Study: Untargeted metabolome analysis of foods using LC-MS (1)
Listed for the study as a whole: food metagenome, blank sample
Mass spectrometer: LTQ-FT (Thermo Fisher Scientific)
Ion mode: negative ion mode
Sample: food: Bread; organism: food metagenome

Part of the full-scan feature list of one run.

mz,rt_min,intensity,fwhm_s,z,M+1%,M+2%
1430.854,79.18,2.1e4,16,1,79,30
1263.821,79.18,1.3e4,31,1,66,26
690.570,79.18,1.0e4,12,-,-,-
656.343,79.18,9.7e3,31,1,28,-
613.846,79.18,8.6e3,12,-,-,-
477.273,79.18,7.8e3,10,-,-,-
975.548,79.23,1.1e4,23,1,54,-
995.540,79.23,7.9e3,21,1,49,-
789.234,79.23,6.8e3,41,-,-,-
314.242,79.27,2.0e4,16,-,-,-
690.586,79.27,8.9e3,24,-,-,-
613.856,79.27,8.6e3,26,-,-,-
1091.620,79.27,8.5e3,26,1,56,27
518.253,79.34,2.6e4,28,1,28,-
884.537,79.34,9.5e3,82,-,-,-
852.578,79.46,6.4e3,163,-,-,-
778.552,79.50,8.8e3,259,-,-,-
861.542,79.50,6.9e3,160,-,-,-
833.520,79.54,2.6e4,163,-,-,-
943.581,79.54,1.7e4,20,1,51,17
780.541,79.58,6.5e3,25,1,57,-
777.549,79.63,4.1e4,158,-,-,-
826.561,79.63,3.5e4,163,1,47,10
812.545,79.63,2.1e4,160,1,48,11
550.316,79.63,1.5e4,30,1,25,-
723.382,79.63,7.4e3,25,-,-,-
490.130,79.76,4.4e4,22,1,14,96
438.263,79.76,3.1e4,21,1,20,-
494.124,79.76,1.3e4,22,1,15,10
1217.835,79.76,1.1e4,26,1,64,29
784.449,79.76,7.7e3,19,1,42,66
454.153,79.76,7.1e3,19,-,-,-
1214.872,79.80,1.2e4,26,1,53,27
613.852,79.84,7.8e3,7,-,-,-
502.271,79.87,3.2e4,29,1,20,28
979.604,79.87,2.7e4,23,1,50,15
1016.757,79.94,2.2e4,18,1,59,20
1013.794,79.94,1.7e4,18,1,60,18
293.212,79.98,6.7e3,18,-,-,-
1019.593,80.02,1.4e4,22,1,48,30
613.861,80.02,9.4e3,16,-,-,-
277.217,80.02,8.5e3,11,-,-,-
1295.847,80.06,1.5e4,18,1,69,28
1345.864,80.10,4.3e4,18,1,68,37
1131.652,80.10,3.9e4,24,1,52,17
563.307,80.10,1.2e4,14,-,-,-
504.302,80.10,9.3e3,12,1,20,-
502.285,80.14,1.3e4,30,-,-,-
690.630,80.14,1.1e4,11,-,-,-
380.977,80.18,1.4e4,39,-,-,-
708.248,80.18,1.3e4,9,-,-,-
555.288,80.18,1.3e4,28,-,-,-
630.304,80.18,1.1e4,33,1,29,-
512.289,80.18,6.5e3,7,-,-,-
579.306,80.21,3.4e4,30,1,30,-
1080.597,80.21,2.9e4,30,1,41,10
556.327,80.21,1.1e4,54,-,-,-
613.905,80.21,9.2e3,16,-,-,-
562.350,80.21,8.8e3,26,-,-,-
394.653,80.21,6.5e3,19,-,-,-
1264.891,80.25,3.2e4,30,-,-,-
1123.661,80.25,1.9e4,21,1,52,21
1096.626,80.25,1.9e4,19,1,54,20
592.327,80.25,1.7e4,30,1,36,-
112.465,80.25,1.7e4,18,-,-,-
1303.854,80.25,1.4e4,26,1,91,40
562.338,80.25,1.3e4,28,1,19,-
1147.624,80.25,9.7e3,19,-,-,-
1109.646,80.25,9.6e3,12,1,47,-
1266.898,80.25,9.4e3,35,1,39,-
1260.709,80.25,8.9e3,21,-,-,-
604.327,80.25,7.2e3,26,-,-,-
562.334,80.28,1.5e4,35,1,25,-
562.285,80.28,1.1e4,23,1,31,-
562.343,80.28,1.0e4,26,1,25,-
562.346,80.28,1.0e4,26,1,26,-
563.295,80.28,7.6e3,19,-,-,-
562.358,80.28,6.9e3,28,-,-,-
1317.871,80.28,6.5e3,21,-,-,-
1267.854,80.31,3.7e4,30,1,76,29
742.381,80.31,2.3e4,26,1,36,-
690.618,80.31,1.7e4,19,-,-,-
613.884,80.31,1.5e4,16,-,-,-
789.273,80.31,1.1e4,19,-,-,-
552.495,80.31,1.1e4,16,-,-,-
1293.870,80.31,1.0e4,21,1,63,-
938.584,80.31,8.5e3,24,1,64,-
394.641,80.31,8.2e3,26,-,-,-
503.243,80.31,6.4e3,28,-,-,-
1079.592,80.34,4.5e4,28,-,-,-
1079.572,80.34,2.2e4,19,-,-,-
1265.894,80.34,2.1e4,33,-,-,-
277.218,80.34,1.7e4,26,1,18,-
1259.704,80.34,1.5e4,23,-,-,-
1083.647,80.34,1.3e4,23,-,-,-
424.998,80.34,8.5e3,10,-,-,-
562.281,80.34,8.1e3,28,1,34,-
502.280,80.34,6.5e3,14,-,-,-
1076.633,80.38,4.0e4,12,1,54,18
613.872,80.41,1.7e4,37,-,-,-
